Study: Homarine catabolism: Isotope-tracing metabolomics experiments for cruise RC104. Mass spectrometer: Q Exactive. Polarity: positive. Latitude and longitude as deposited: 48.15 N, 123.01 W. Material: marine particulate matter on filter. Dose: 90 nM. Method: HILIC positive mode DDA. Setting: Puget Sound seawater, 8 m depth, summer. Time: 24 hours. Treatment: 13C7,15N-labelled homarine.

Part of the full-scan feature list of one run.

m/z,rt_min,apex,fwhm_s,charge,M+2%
549.263,1.62,9.5e3,17,-,-
107.049,1.62,9.5e3,24,-,-
319.190,1.62,8.5e3,22,-,-
234.133,1.65,4.1e4,24,-,-
384.238,1.65,3.3e4,31,1,-
293.211,1.65,3.3e4,24,-,-
331.190,1.65,2.8e4,34,-,-
323.170,1.65,2.7e4,16,-,-
371.262,1.65,2.1e4,25,-,-
382.222,1.65,2.0e4,31,-,-
262.165,1.65,2.0e4,24,-,-
268.212,1.65,1.9e4,28,-,-
392.243,1.65,1.9e4,25,-,-
335.221,1.65,1.7e4,31,-,-
113.060,1.65,1.7e4,31,-,-
397.277,1.65,1.7e4,27,-,-
261.148,1.65,1.6e4,23,-,-
552.301,1.65,1.6e4,28,-,-
224.185,1.65,1.5e4,17,-,-
408.238,1.65,1.4e4,31,-,-
135.080,1.65,1.4e4,36,-,-
123.081,1.65,1.4e4,46,-,-
101.060,1.65,1.3e4,35,-,-
281.175,1.65,1.2e4,30,-,-
326.196,1.65,1.2e4,28,-,-
356.206,1.65,1.2e4,34,-,-
398.217,1.65,1.1e4,25,-,-
203.107,1.65,1.1e4,24,-,-
380.243,1.65,1.1e4,39,-,-
195.138,1.65,1.1e4,37,-,-
308.206,1.65,1.1e4,15,-,-
105.034,1.65,1.0e4,10,-,-
192.138,1.65,1.0e4,15,-,-
169.086,1.65,9.9e3,30,-,-
155.070,1.65,9.0e3,23,-,-
149.060,1.67,2.7e4,22,-,-
375.214,1.67,2.7e4,23,-,-
279.159,1.67,2.6e4,43,-,-
316.212,1.67,2.2e4,36,-,-
371.183,1.67,2.0e4,21,-,-
291.143,1.67,1.9e4,12,-,-
222.133,1.67,1.8e4,18,-,-
330.227,1.67,1.6e4,21,-,-
364.211,1.67,1.5e4,34,-,-
115.076,1.67,1.5e4,32,-,-
109.065,1.67,1.5e4,55,-,-
369.246,1.67,1.4e4,27,-,-
340.233,1.67,1.4e4,25,-,-
368.228,1.67,1.4e4,15,-,-
219.138,1.67,1.3e4,35,-,-
209.117,1.67,1.3e4,31,-,-
237.133,1.67,1.3e4,22,-,-
347.185,1.67,1.3e4,32,-,-
191.128,1.67,1.3e4,9,-,-
378.227,1.67,1.2e4,27,-,-
137.096,1.67,1.2e4,34,-,-
538.286,1.67,1.1e4,19,-,-
274.201,1.67,9.7e3,21,-,-
229.199,1.67,9.0e3,45,-,-
436.254,1.67,8.7e3,7,-,-
247.133,1.67,8.4e3,9,-,-
60.064,1.67,7.9e3,6,-,-
211.096,1.70,2.9e4,25,-,-
396.222,1.70,2.4e4,26,-,-
266.196,1.70,2.2e4,22,-,-
340.212,1.70,2.2e4,31,-,-
340.196,1.70,2.0e4,26,-,-
424.184,1.70,1.7e4,10,-,-
349.200,1.70,1.7e4,34,-,-
450.233,1.70,1.5e4,35,-,-
314.196,1.70,1.5e4,29,-,-
336.201,1.70,1.4e4,22,-,-
362.232,1.70,1.3e4,24,-,-
191.107,1.70,1.2e4,37,-,-
336.180,1.70,1.2e4,10,-,-
93.070,1.70,1.2e4,18,-,-
87.045,1.70,1.1e4,31,-,-
163.112,1.70,1.1e4,30,-,-
406.243,1.70,1.1e4,21,-,-
205.107,1.70,1.1e4,9,-,-
172.169,1.70,1.0e4,13,-,-
494.260,1.70,1.0e4,19,-,-
211.133,1.70,9.7e3,22,-,-
297.206,1.70,9.3e3,13,-,-
524.234,1.70,8.8e3,7,-,-
310.201,1.70,8.0e3,9,-,-
229.107,1.72,3.5e4,25,-,-
254.159,1.72,2.6e4,22,-,-
298.186,1.72,2.6e4,19,-,-
208.154,1.72,1.4e4,21,-,-
328.211,1.72,1.3e4,34,-,-
193.122,1.72,1.3e4,26,-,-
454.228,1.72,1.2e4,18,-,-
350.196,1.72,1.2e4,37,-,-
396.238,1.72,9.4e3,7,-,-
389.193,1.72,9.3e3,19,-,-
256.154,1.72,9.2e3,12,-,-
179.118,1.72,8.6e3,25,-,-
372.222,1.74,3.9e4,21,-,-
412.269,1.74,3.0e4,35,-,-
416.249,1.74,2.6e4,18,-,-
294.154,1.74,2.5e4,15,-,-
422.238,1.74,2.4e4,22,-,-
394.207,1.74,1.9e4,31,-,-
343.136,1.74,1.7e4,16,-,-
314.217,1.74,1.6e4,21,-,-
107.086,1.74,1.6e4,62,-,-
246.243,1.74,1.4e4,38,-,-
111.044,1.74,1.2e4,29,-,-
123.117,1.74,1.2e4,40,-,-
231.159,1.74,9.2e3,20,-,-
532.296,1.77,2.5e4,15,-,-
197.117,1.77,2.1e4,25,-,-
270.191,1.77,1.8e4,22,-,-
461.279,1.77,1.5e4,28,-,-
223.133,1.77,1.4e4,31,-,-
169.122,1.77,1.2e4,38,-,-
378.212,1.77,1.2e4,34,-,-
358.243,1.77,1.1e4,13,-,-
200.164,1.77,1.1e4,19,-,-
466.228,1.77,1.0e4,9,-,-
311.170,1.77,8.2e3,12,-,-
388.254,1.79,2.6e4,27,-,-
328.259,1.79,2.4e4,25,-,-
109.101,1.79,2.2e4,50,-,-
221.170,1.79,1.7e4,33,-,-
149.117,1.79,1.3e4,22,-,-
235.080,1.79,9.5e3,15,-,-
442.327,1.79,8.1e3,9,-,-
342.227,1.82,4.5e4,28,-,-
432.280,1.82,1.6e4,24,-,-
238.201,1.82,1.3e4,24,-,-
426.248,1.82,1.2e4,37,-,-
253.164,1.82,1.2e4,21,-,-
223.154,1.82,1.1e4,16,-,-
328.233,1.82,1.0e4,13,-,-
117.091,1.82,9.9e3,26,-,-
424.217,1.82,8.6e3,7,-,-
135.102,1.84,3.7e4,28,-,-
376.196,1.84,1.7e4,28,-,-
272.185,1.84,1.4e4,54,-,-
139.112,1.84,9.2e3,25,-,-
372.274,1.87,2.3e4,49,-,-
312.201,1.87,2.3e4,21,-,-
348.165,1.87,2.2e4,19,-,-
171.138,1.87,1.9e4,32,-,-
165.091,1.87,1.3e4,46,-,-
165.112,1.87,1.1e4,33,-,-
191.031,1.87,1.1e4,22,-,-
354.191,1.87,9.5e3,22,-,-
346.258,1.87,9.4e3,12,-,-
440.212,1.87,8.8e3,22,-,-
101.108,1.87,8.4e3,10,-,-
142.123,1.89,1.6e4,78,-,-
329.243,1.91,3.9e4,18,-,-
344.243,1.91,3.3e4,40,-,-
316.223,1.91,1.2e4,13,-,-
268.175,1.91,1.1e4,35,-,-
283.175,1.94,2.9e4,21,-,-
209.138,1.94,1.8e4,24,-,-
183.101,1.94,1.8e4,31,-,-
442.228,1.94,1.5e4,26,-,-
158.117,1.94,1.4e4,41,-,-
327.201,1.94,9.3e3,18,-,-
418.207,1.94,9.0e3,19,-,-
441.343,1.94,7.4e3,8,-,-
265.154,1.97,3.5e4,22,-,-
263.142,1.97,3.5e4,22,-,-
223.117,1.97,2.1e4,19,-,-
334.186,1.97,2.1e4,18,-,-
143.107,1.97,1.4e4,23,-,-
260.185,1.97,1.1e4,26,-,-
235.080,1.97,9.7e3,18,-,-
91.042,1.97,9.3e3,26,-,-
191.111,1.97,7.2e3,26,-,-
172.133,1.99,2.9e4,37,-,-
187.144,1.99,2.3e4,28,-,-
240.144,1.99,1.5e4,13,-,-
284.206,1.99,1.5e4,24,-,-
181.122,1.99,1.2e4,54,-,-
161.063,1.99,1.2e4,17,-,-
205.107,1.99,1.1e4,12,-,-
271.117,1.99,1.1e4,19,-,-
196.154,1.99,9.9e3,14,-,-
274.165,1.99,8.7e3,26,-,-
380.191,1.99,8.3e3,22,-,-
536.165,1.99,7.2e3,15,-,-
442.258,2.01,3.3e4,24,-,-
185.117,2.01,2.3e4,25,-,-
230.175,2.01,2.0e4,15,-,-
212.164,2.01,1.9e4,15,-,-
111.081,2.01,1.2e4,51,-,-
85.065,2.01,1.1e4,19,-,-
346.186,2.01,8.5e3,13,-,-
253.152,2.01,8.4e3,12,-,-
219.057,2.04,3.0e4,18,-,-
265.164,2.04,1.1e4,7,-,-
286.165,2.04,8.2e3,24,-,-
153.102,2.07,1.2e4,20,-,-
220.154,2.07,1.2e4,23,-,-
318.227,2.07,9.9e3,17,-,-
184.170,2.07,8.2e3,16,-,-
330.191,2.07,8.1e3,13,-,-
191.091,2.09,1.3e4,16,-,-
174.149,2.09,1.2e4,25,-,-
306.191,2.09,1.1e4,23,-,-
318.181,2.09,8.9e3,10,-,-
207.059,2.09,8.6e3,15,-,-
336.191,2.09,8.4e3,16,-,-
243.123,2.09,7.9e3,9,-,-
117.102,2.12,4.0e4,22,-,-
152.128,2.12,3.2e4,22,-,-
248.185,2.12,2.3e4,22,-,-
394.170,2.12,2.2e4,18,-,-
422.201,2.12,1.6e4,26,-,-
140.107,2.12,1.3e4,46,-,-
407.311,2.12,1.1e4,10,-,-
301.212,2.12,9.8e3,19,-,-
275.175,2.12,7.8e3,19,-,-
336.180,2.12,6.8e3,13,-,-
194.419,2.14,1.7e4,13,-,-
386.202,2.14,1.6e4,16,-,-
159.149,2.14,1.5e4,19,-,-
257.179,2.14,1.4e4,17,-,-
134.063,2.14,1.3e4,23,-,-
182.139,2.14,1.1e4,33,-,-
110.097,2.14,1.1e4,17,-,-
109.076,2.14,1.0e4,16,-,-
320.243,2.14,9.9e3,13,-,-
436.342,2.14,9.6e3,23,-,-
583.453,2.14,9.4e3,17,-,-
679.511,2.14,9.1e3,17,-,-
288.180,2.14,8.5e3,25,-,-
350.181,2.14,8.4e3,28,-,-
200.128,2.14,8.4e3,15,-,-
206.139,2.14,8.4e3,15,-,-
391.209,2.14,7.4e3,10,-,-
324.165,2.16,4.4e4,19,1,-
289.128,2.16,4.2e4,14,-,-
566.427,2.16,2.8e4,30,-,-
302.207,2.16,2.6e4,22,-,-
362.253,2.16,2.4e4,16,-,-
195.830,2.16,1.6e4,11,-,-
373.244,2.16,1.5e4,22,-,-
443.262,2.16,1.2e4,15,-,-
123.080,2.16,1.2e4,13,-,-
191.139,2.16,1.2e4,13,-,-
403.254,2.16,1.0e4,14,-,-
176.128,2.16,8.9e3,10,-,-
216.170,2.16,7.9e3,7,-,-
106.972,2.16,7.2e3,17,-,-
107.071,2.18,3.0e4,21,-,-
470.370,2.18,2.5e4,19,-,-
329.120,2.18,1.8e4,12,-,-
213.146,2.18,1.6e4,21,-,-
226.128,2.18,1.3e4,17,-,-
173.128,2.18,1.2e4,27,-,-
186.149,2.18,1.2e4,38,-,-
229.191,2.18,1.1e4,25,-,-
125.096,2.18,1.0e4,32,-,-
213.094,2.18,9.6e3,11,-,-
117.066,2.18,9.3e3,23,-,-
112.051,2.18,8.6e3,10,-,-
368.191,2.18,8.2e3,16,-,-
147.113,2.18,7.8e3,13,-,-
332.206,2.18,7.1e3,10,-,-
282.154,2.21,3.6e4,22,-,-
246.206,2.21,3.2e4,25,-,-
240.196,2.21,2.1e4,16,-,-
202.144,2.21,1.4e4,41,-,-
319.054,2.21,1.4e4,20,-,-
128.107,2.21,1.4e4,52,-,-
126.091,2.21,1.3e4,61,-,-
260.113,2.21,9.9e3,13,-,-
281.099,2.21,9.6e3,7,-,-
172.152,2.21,8.5e3,35,-,-
708.511,2.21,7.6e3,10,-,-
168.102,2.21,7.2e3,13,-,-
158.092,2.23,3.6e4,16,-,-
283.138,2.23,3.2e4,13,-,-
249.126,2.23,2.5e4,14,-,-
332.217,2.23,1.9e4,22,-,-
288.144,2.23,1.8e4,17,-,-
212.128,2.23,1.3e4,10,-,-
567.430,2.23,1.0e4,22,-,-
437.312,2.23,9.9e3,11,-,-
133.076,2.26,8.0e3,9,-,-
237.196,2.26,7.8e3,14,-,-
272.149,2.26,6.9e3,8,-,-
182.117,2.28,1.4e4,55,-,-
125.060,2.28,1.3e4,32,-,-
198.149,2.31,2.4e4,8,-,-
264.180,2.31,2.3e4,7,-,-
199.040,2.31,2.3e4,7,-,-
351.216,2.31,2.1e4,12,-,-
201.112,2.31,2.1e4,11,-,-
329.149,2.31,1.7e4,10,-,-
261.217,2.31,1.2e4,6,-,-
104.037,2.31,1.2e4,31,-,-
357.238,2.31,1.2e4,15,-,-
211.096,2.33,3.6e4,11,-,-
269.099,2.33,2.8e4,7,-,-
155.106,2.33,2.4e4,11,-,-
275.112,2.33,2.2e4,8,-,-
318.202,2.33,2.2e4,8,-,-
310.149,2.33,2.2e4,11,-,-
222.133,2.33,2.0e4,7,-,-
97.065,2.33,1.8e4,61,-,-
263.139,2.33,1.6e4,11,-,-
153.054,2.33,1.5e4,7,-,-
151.087,2.33,1.5e4,28,-,-
285.228,2.33,1.2e4,8,-,-
272.233,2.33,1.2e4,11,-,-
124.076,2.35,4.2e4,25,-,-
102.092,2.35,3.4e4,19,-,-
478.316,2.35,2.6e4,8,-,-
382.170,2.35,2.5e4,8,-,-
370.170,2.35,1.7e4,5,-,-
136.076,2.35,1.5e4,21,-,-
324.228,2.35,1.5e4,11,-,-
414.284,2.35,1.4e4,8,-,-
304.165,2.35,1.2e4,7,-,-
426.196,2.38,4.6e4,6,-,-
358.207,2.38,4.4e4,5,-,-
188.128,2.38,3.4e4,17,-,-
285.200,2.38,3.3e4,9,-,-
288.191,2.38,2.8e4,6,-,-
295.138,2.38,2.7e4,5,-,-
232.154,2.38,2.7e4,9,-,-
359.228,2.38,2.5e4,11,-,-
392.243,2.38,2.2e4,9,-,-
244.154,2.38,2.2e4,18,-,-
450.284,2.38,2.0e4,9,-,-
204.123,2.38,1.9e4,8,-,-
306.154,2.38,1.9e4,11,-,-
366.202,2.38,1.7e4,7,-,-
277.128,2.38,1.6e4,5,-,-
156.102,2.38,1.5e4,36,-,-
129.102,2.38,1.5e4,40,-,-
365.195,2.38,1.5e4,8,-,-
125.071,2.38,1.5e4,147,-,-
211.108,2.38,1.5e4,43,-,-
454.228,2.38,1.4e4,9,-,-
180.102,2.38,1.4e4,47,-,-
430.265,2.38,1.3e4,8,-,-
158.081,2.38,1.2e4,25,-,-
402.233,2.38,1.2e4,11,-,-
349.200,2.38,1.1e4,9,-,-
245.149,2.38,1.1e4,27,-,-
209.165,2.38,1.1e4,19,-,-
304.175,2.38,1.0e4,36,-,-
137.071,2.38,9.0e3,19,-,-
181.026,2.38,8.3e3,18,-,-
216.123,2.38,7.7e3,24,-,-
258.279,2.38,7.5e3,24,-,-
354.175,2.39,4.6e4,5,-,-
278.159,2.39,4.5e4,5,-,-
436.269,2.39,4.5e4,4,-,-
211.144,2.39,4.3e4,7,-,-
166.086,2.39,4.2e4,6,-,-
161.081,2.39,4.1e4,4,-,-
126.055,2.39,4.0e4,19,-,-
240.142,2.39,4.0e4,8,-,-
86.097,2.39,3.7e4,6,-,-
218.102,2.39,3.7e4,4,-,-
345.213,2.39,3.7e4,5,-,-
117.055,2.39,3.6e4,6,-,-
281.149,2.39,3.5e4,5,-,-
223.040,2.39,3.5e4,5,-,-
308.206,2.39,3.4e4,4,-,-
215.139,2.39,2.8e4,4,-,-
304.186,2.39,2.8e4,4,-,-
400.233,2.39,2.8e4,5,-,-
326.180,2.39,2.7e4,8,-,-
199.096,2.39,2.7e4,8,-,-
464.300,2.39,2.6e4,4,-,-
386.253,2.39,2.5e4,7,-,-
384.238,2.39,2.5e4,5,-,-
152.070,2.39,2.4e4,9,-,-
274.128,2.39,2.3e4,6,-,-
186.112,2.39,2.2e4,6,-,-
322.186,2.39,2.1e4,11,-,-
279.137,2.39,2.0e4,5,-,-
315.300,2.39,2.0e4,28,-,-
228.123,2.39,2.0e4,8,-,-
358.222,2.39,2.0e4,5,-,-
88.040,2.39,1.9e4,5,-,-
300.191,2.39,1.9e4,5,-,-
382.222,2.39,1.9e4,8,-,-
274.164,2.39,1.9e4,5,-,-
123.080,2.39,1.9e4,8,-,-
169.086,2.39,1.9e4,5,-,-
408.238,2.39,1.8e4,6,-,-
366.227,2.39,1.8e4,6,-,-
416.227,2.39,1.7e4,6,-,-
225.121,2.39,1.7e4,5,-,-
386.217,2.39,1.6e4,5,-,-
364.211,2.39,1.6e4,6,-,-
402.248,2.39,1.6e4,9,-,-
438.233,2.39,1.6e4,5,-,-
